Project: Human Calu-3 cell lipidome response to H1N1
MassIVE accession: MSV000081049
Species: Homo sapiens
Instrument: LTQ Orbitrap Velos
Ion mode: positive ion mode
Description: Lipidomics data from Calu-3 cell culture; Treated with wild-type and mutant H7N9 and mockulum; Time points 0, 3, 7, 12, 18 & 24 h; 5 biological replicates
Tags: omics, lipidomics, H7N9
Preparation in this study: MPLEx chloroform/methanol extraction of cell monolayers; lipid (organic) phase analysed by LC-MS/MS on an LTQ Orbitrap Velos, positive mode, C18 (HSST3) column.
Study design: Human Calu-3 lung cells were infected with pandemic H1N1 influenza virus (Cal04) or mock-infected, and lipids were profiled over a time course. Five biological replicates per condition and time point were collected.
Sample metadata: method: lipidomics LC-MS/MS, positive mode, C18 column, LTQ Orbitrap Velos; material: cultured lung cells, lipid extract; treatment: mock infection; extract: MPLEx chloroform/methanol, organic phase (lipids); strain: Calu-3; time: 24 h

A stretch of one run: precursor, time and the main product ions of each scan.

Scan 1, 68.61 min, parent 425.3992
281.215|100; 425.398|86; 225.155|46; 99.063|37; 263.249|35; 127.157|34; 141.169|33; 113.111|32; 185.170|20; 407.432|19; 169.199|17; 109.112|10; 125.138|9; 351.353|7

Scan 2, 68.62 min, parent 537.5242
225.174|100; 518.189|79; 281.290|69; 263.267|66; 295.274|56; 517.201|41; 233.200|38; 297.258|21; 141.144|14

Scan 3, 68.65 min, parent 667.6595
649.622|100; 585.653|61; 311.294|52; 475.497|51; 381.351|47; 312.239|45; 517.545|40; 543.627|36; 407.384|34; 271.184|31; 611.648|31; 557.596|30; 583.603|28; 217.178|27

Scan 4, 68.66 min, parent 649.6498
339.384|100; 251.095|76; 171.209|49; 351.391|45; 367.267|43; 239.274|43; 631.595|40; 225.042|37; 305.206|37; 173.178|35; 291.246|32; 347.390|31; 337.233|30; 380.301|27

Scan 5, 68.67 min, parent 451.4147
307.235|100; 289.250|33; 123.159|18; 177.164|14; 121.096|14; 135.143|14; 163.148|14; 191.217|12; 109.107|11; 219.216|10; 151.023|10; 179.198|9; 95.068|9; 149.145|8

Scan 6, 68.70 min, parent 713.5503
196.982|100; 681.522|23; 695.592|19; 517.503|16; 503.504|13; 529.421|10; 617.531|9; 237.077|8; 461.385|7; 631.580|7; 203.076|7; 603.494|7; 515.465|7; 643.565|6

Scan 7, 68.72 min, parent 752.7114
392.287|100; 734.721|83; 752.703|83; 735.575|70; 717.759|55; 453.489|49; 364.280|38; 654.603|35; 361.353|23; 709.595|19; 389.254|16; 339.313|16; 481.491|10; 591.705|9

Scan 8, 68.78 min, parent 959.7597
574.486|100; 673.762|84; 575.471|64; 941.068|52; 576.419|36; 899.328|34; 548.506|32; 677.680|29; 492.463|29; 672.765|28; 942.224|27; 901.908|24; 674.710|22; 900.761|21

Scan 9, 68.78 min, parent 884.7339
184.073|100; 185.077|11; 125.000|6; 186.078|3

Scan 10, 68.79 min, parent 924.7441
907.846|100; 597.564|92; 577.574|76; 671.574|69; 643.604|48; 737.792|31; 579.528|26; 669.577|25; 766.740|23; 578.596|22; 493.430|21; 605.508|20; 509.487|16; 865.710|16

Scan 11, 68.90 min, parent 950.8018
623.678|100; 669.512|75; 671.606|51; 933.847|26; 932.951|25; 931.956|24; 645.715|20; 490.582|18; 601.711|17; 603.489|17; 563.626|16; 942.407|15; 892.749|15; 548.441|14

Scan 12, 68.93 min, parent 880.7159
184.026|100; 821.701|64; 820.694|11; 837.807|6; 697.721|5; 862.919|4; 598.794|3; 594.619|3; 626.730|2

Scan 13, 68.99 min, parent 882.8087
184.024|100; 822.675|11; 823.872|9; 826.728|9; 627.778|6; 873.948|5; 573.602|5; 700.036|4; 616.183|4; 650.549|4; 491.456|3; 741.828|3; 293.244|3; 577.595|3

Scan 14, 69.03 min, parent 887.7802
887.768|100; 184.073|63; 185.077|8; 633.541|5; 631.526|5; 605.508|3; 95.086|2; 659.565|2; 125.000|2; 589.517|2; 97.101|2; 634.537|2; 746.717|1; 632.528|1

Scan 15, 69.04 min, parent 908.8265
184.073|100; 185.077|13; 563.503|11; 283.263|7; 311.294|6; 95.086|4; 186.078|4; 109.101|3; 125.000|3; 121.101|3

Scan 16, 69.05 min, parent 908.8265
563.614|100; 767.901|51; 184.097|47; 865.804|33; 311.302|31; 891.814|24; 627.269|24; 284.292|23; 723.578|22; 890.889|21; 849.681|20; 890.023|20; 823.341|19; 852.891|16

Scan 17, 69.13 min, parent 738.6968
333.255|100; 479.361|82; 513.869|81; 711.888|74; 351.419|68; 721.796|66; 713.820|63; 392.467|62; 458.276|42; 682.489|30; 565.489|27

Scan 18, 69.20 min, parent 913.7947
913.788|100; 184.073|93; 185.076|7; 633.545|5; 95.085|4; 772.725|4; 631.514|4; 657.550|4; 106.893|3; 306.980|3; 109.102|3; 451.866|3; 786.958|3; 405.499|3

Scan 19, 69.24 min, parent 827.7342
569.597|100; 575.410|90; 571.444|78; 809.834|74; 184.112|54; 546.620|52; 599.600|49; 811.305|49; 570.838|46; 768.681|31; 310.940|30; 323.071|25; 547.473|23; 573.674|22

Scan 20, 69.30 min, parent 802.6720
184.089|100; 590.689|27; 547.480|27; 549.982|25; 629.787|20; 785.216|19; 575.434|14; 538.397|11; 298.914|10; 772.941|9; 799.291|6; 264.040|5

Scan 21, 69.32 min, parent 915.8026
184.073|100; 915.810|21; 185.077|10; 665.438|3; 872.541|3; 557.748|3; 275.238|3; 363.734|3; 257.113|3; 266.112|3; 388.854|3; 716.479|3; 571.235|3; 499.428|2

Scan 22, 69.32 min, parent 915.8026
898.924|100; 633.654|99; 857.895|81; 659.693|80; 898.177|77; 637.484|70; 855.988|62; 585.363|55; 634.732|53; 897.287|53; 647.660|52; 632.654|46; 636.685|45; 611.495|44

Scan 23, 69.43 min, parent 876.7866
595.513|100; 597.512|92; 621.543|82; 859.828|61; 599.563|50; 623.554|50; 817.672|43; 577.606|20; 575.628|18; 571.541|13; 602.627|11; 649.558|10; 576.569|10; 603.548|10

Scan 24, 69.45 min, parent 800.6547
782.744|100; 601.429|60; 516.585|51; 548.366|37; 772.684|19; 177.095|19; 572.438|17; 768.233|16; 781.107|14; 649.507|14; 544.568|12; 461.034|10

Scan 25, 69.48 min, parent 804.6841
183.992|100; 184.931|31; 577.218|17; 603.777|15; 786.917|15; 278.189|14; 547.586|11; 497.019|10; 548.463|10; 522.450|8; 604.641|8; 530.769|8; 391.360|6; 473.735|6

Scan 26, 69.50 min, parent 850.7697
791.661|100; 538.474|21; 537.569|11; 595.659|10; 577.603|10; 576.588|9; 573.614|8; 550.549|7; 551.539|5; 833.623|5; 626.780|5; 553.419|5; 604.716|4; 184.088|3

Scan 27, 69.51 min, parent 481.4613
309.379|100; 383.348|46; 463.512|42; 281.278|27; 425.441|25; 213.177|25; 166.175|24; 137.107|16; 115.113|16; 124.146|11; 135.070|11; 173.175|10; 187.161|10; 299.225|9

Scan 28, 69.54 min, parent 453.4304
281.276|100; 197.104|79; 155.077|42; 225.202|41; 141.175|39; 85.088|30; 213.154|26; 127.109|23; 113.051|22; 297.332|19; 123.100|18; 137.056|14; 183.140|12; 239.161|10

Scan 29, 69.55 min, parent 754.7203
695.553|100; 737.696|60; 392.089|53; 736.735|52; 735.996|48; 613.486|46; 656.523|36; 393.087|31; 394.338|25; 495.505|21; 363.332|19; 509.586|19; 696.733|17; 604.118|17

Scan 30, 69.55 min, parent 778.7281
184.073|100; 185.077|23; 186.078|10; 673.323|3; 754.199|3; 500.481|3; 769.677|3; 664.797|3; 119.136|3; 199.845|3; 149.115|2; 203.032|2; 409.037|2; 396.104|2

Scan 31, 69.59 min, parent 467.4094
239.278|100; 155.074|80; 137.173|25; 123.118|12; 221.186|12; 109.130|10; 211.232|9; 151.186|8; 183.156|7; 165.121|6; 449.481|5; 240.234|5; 156.010|4; 139.109|3

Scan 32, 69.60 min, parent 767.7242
708.560|100; 749.784|76; 621.625|62; 709.680|41; 607.644|39; 524.565|38; 731.892|37; 247.222|26; 467.477|26; 765.450|23; 336.179|23; 669.632|21; 626.623|20; 726.085|19

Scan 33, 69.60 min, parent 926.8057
909.793|100; 627.572|15; 599.543|11; 626.569|11; 629.599|10; 603.588|8; 645.625|8; 671.540|7; 891.829|6; 628.582|6; 601.678|6; 602.565|6; 580.583|6; 579.598|5

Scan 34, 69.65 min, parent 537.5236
519.992|100; 281.157|77; 225.256|28; 239.275|22; 263.228|18; 141.170|12; 504.163|12; 477.269|12; 155.156|8; 193.207|6; 478.691|6; 125.122|6; 253.213|5; 495.409|4

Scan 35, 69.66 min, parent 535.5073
299.360|100; 313.330|96; 251.115|73; 223.210|64; 135.081|63; 281.286|59; 239.204|46; 211.181|37; 295.307|28; 181.194|24; 285.354|22; 205.187|22; 293.227|21; 137.094|20

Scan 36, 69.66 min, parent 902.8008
885.802|100; 621.439|60; 843.716|32; 647.608|26; 599.471|24; 623.641|21; 625.620|19; 603.587|18; 602.552|17; 601.537|15; 604.584|14; 564.533|13; 605.608|13; 597.510|13

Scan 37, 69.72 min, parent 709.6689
480.496|100; 481.534|76; 255.273|75; 256.246|27; 692.615|12; 691.782|10; 423.413|9; 454.489|8; 691.048|8; 653.713|4; 526.458|4; 700.252|4; 521.319|3; 522.546|3

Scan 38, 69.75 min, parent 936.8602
936.855|100; 877.640|10; 918.708|5; 615.539|4; 919.945|3; 684.401|3; 637.707|3; 798.795|3; 591.637|3; 651.649|2; 910.048|2; 574.535|2; 589.771|2; 605.858|2

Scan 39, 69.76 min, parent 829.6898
573.476|100; 601.496|82; 547.587|80; 600.465|78; 546.543|75; 572.558|75; 184.095|61; 571.464|36; 599.588|28; 545.554|26; 579.678|19; 551.568|16; 575.507|14; 524.517|13

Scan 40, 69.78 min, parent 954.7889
625.600|100; 671.508|97; 673.770|79; 672.598|61; 626.498|56; 675.669|28; 669.634|27; 649.571|24; 651.497|18; 697.661|17; 548.434|15; 549.574|15; 645.685|14; 894.728|11

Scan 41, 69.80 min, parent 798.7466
184.073|100; 525.478|33; 524.473|32; 553.509|17; 552.505|14; 523.475|9; 95.086|5; 577.486|4; 705.196|3; 125.000|3; 411.451|3; 211.205|3; 109.102|3; 700.558|3

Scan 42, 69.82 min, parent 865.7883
609.578|100; 537.555|54; 847.784|45; 610.622|43; 552.473|40; 806.539|35; 553.519|34; 527.508|34; 583.646|30; 571.687|26; 534.521|26; 383.222|26; 807.757|24; 597.472|24

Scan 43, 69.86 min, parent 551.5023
551.503|100; 239.181|17; 266.298|4; 211.198|3; 265.196|2; 137.078|2; 238.198|2; 240.213|2; 221.226|2; 212.112|2; 123.089|1; 151.079|1; 248.176|1; 165.174|1

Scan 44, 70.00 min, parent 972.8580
955.943|100; 603.658|96; 954.083|82; 575.631|58; 716.718|45; 601.609|42; 701.816|41; 955.086|36; 717.663|33; 647.680|33; 892.954|30; 910.586|29; 627.631|28; 537.467|28

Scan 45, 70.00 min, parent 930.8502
100.112|100; 184.073|33; 648.503|12; 626.521|8; 604.533|5; 625.525|5; 647.504|5; 339.289|2; 117.966|2; 578.504|2; 577.538|2; 531.463|2

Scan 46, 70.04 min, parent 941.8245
924.957|100; 685.559|65; 923.068|64; 660.454|56; 881.693|47; 662.920|43; 695.844|40; 574.489|34; 657.418|33; 684.561|32; 658.658|32; 913.150|32; 593.322|30; 645.285|30

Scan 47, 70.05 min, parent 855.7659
573.671|100; 184.150|70; 572.522|60; 598.732|51; 601.680|39; 627.710|35; 596.634|34; 577.867|33; 575.519|31; 569.484|30; 508.620|29; 837.703|25; 609.682|25; 599.586|24

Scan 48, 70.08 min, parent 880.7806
184.073|100; 185.076|11; 599.492|5; 577.511|4; 598.489|4; 576.507|4; 125.000|3; 625.509|2

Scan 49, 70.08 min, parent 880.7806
598.543|100; 599.535|96; 625.557|51; 624.580|48; 600.567|44; 597.543|43; 601.583|43; 627.578|39; 626.639|37; 184.012|21; 577.605|15; 623.600|13; 863.938|10; 576.637|7

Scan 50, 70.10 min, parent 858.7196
602.550|100; 601.585|45; 840.805|29; 576.667|21; 575.619|12; 604.685|11; 528.519|11; 603.377|11; 546.619|10; 527.575|7; 545.626|6; 618.684|4; 313.330|3; 630.791|3

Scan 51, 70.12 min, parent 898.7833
881.943|100; 551.476|75; 313.247|72; 775.716|58; 614.671|49; 285.099|45; 599.665|45; 856.849|39; 641.603|38; 871.055|33; 840.995|32; 642.591|29; 615.706|20; 254.027|18

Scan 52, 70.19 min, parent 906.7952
184.073|100; 185.077|11; 95.086|6; 125.000|6; 603.525|4; 109.101|3; 602.526|2; 121.101|2; 313.253|2; 605.541|2; 135.117|2

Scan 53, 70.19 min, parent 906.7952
624.591|100; 625.564|76; 626.543|47; 623.616|43; 627.571|24; 650.666|8; 602.666|7; 651.640|7; 601.683|7; 598.628|6; 577.612|5; 604.588|5; 600.656|5; 889.897|5

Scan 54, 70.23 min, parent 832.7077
184.015|100; 576.593|68; 814.854|33; 575.453|28; 604.617|27; 550.579|24; 184.999|23; 578.617|21; 603.597|12; 186.021|12; 502.726|11; 688.575|9; 549.630|9; 577.651|9

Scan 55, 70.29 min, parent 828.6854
184.040|100; 516.584|82; 588.554|45; 576.453|38; 503.586|31; 498.510|29; 572.568|24; 504.663|24; 575.602|22; 515.578|21; 321.367|20; 502.558|19; 600.605|17; 810.856|17

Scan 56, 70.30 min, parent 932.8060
932.799|100; 649.507|48; 915.814|43; 650.561|20; 625.543|15; 587.543|13; 611.656|12; 651.627|12; 623.587|7; 626.527|7; 621.611|5; 585.631|4; 627.598|4; 652.635|4

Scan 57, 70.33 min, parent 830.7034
184.035|100; 577.761|38; 575.504|28; 549.622|26; 814.152|20; 547.591|15; 592.736|15; 827.070|14; 557.432|12; 199.104|7; 603.563|6; 185.086|5; 313.246|4; 658.061|3

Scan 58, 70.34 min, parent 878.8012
819.671|100; 579.666|73; 623.570|56; 599.658|49; 597.547|48; 861.899|40; 605.615|40; 578.545|37; 577.635|30; 604.607|21; 573.579|18; 625.677|12; 820.651|12; 575.693|9

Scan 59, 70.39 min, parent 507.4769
307.253|100; 289.227|45; 123.044|20; 225.173|16; 135.146|13; 109.081|12; 121.093|11; 149.107|11; 177.154|10; 137.024|10; 241.206|9; 163.035|8; 191.108|7; 205.187|7

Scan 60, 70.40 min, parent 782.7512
723.574|100; 764.654|56; 523.580|44; 509.662|30; 765.719|25; 537.740|15; 184.086|14; 724.471|13; 481.336|10; 392.299|9; 551.420|9; 599.776|9; 670.534|8; 773.598|7
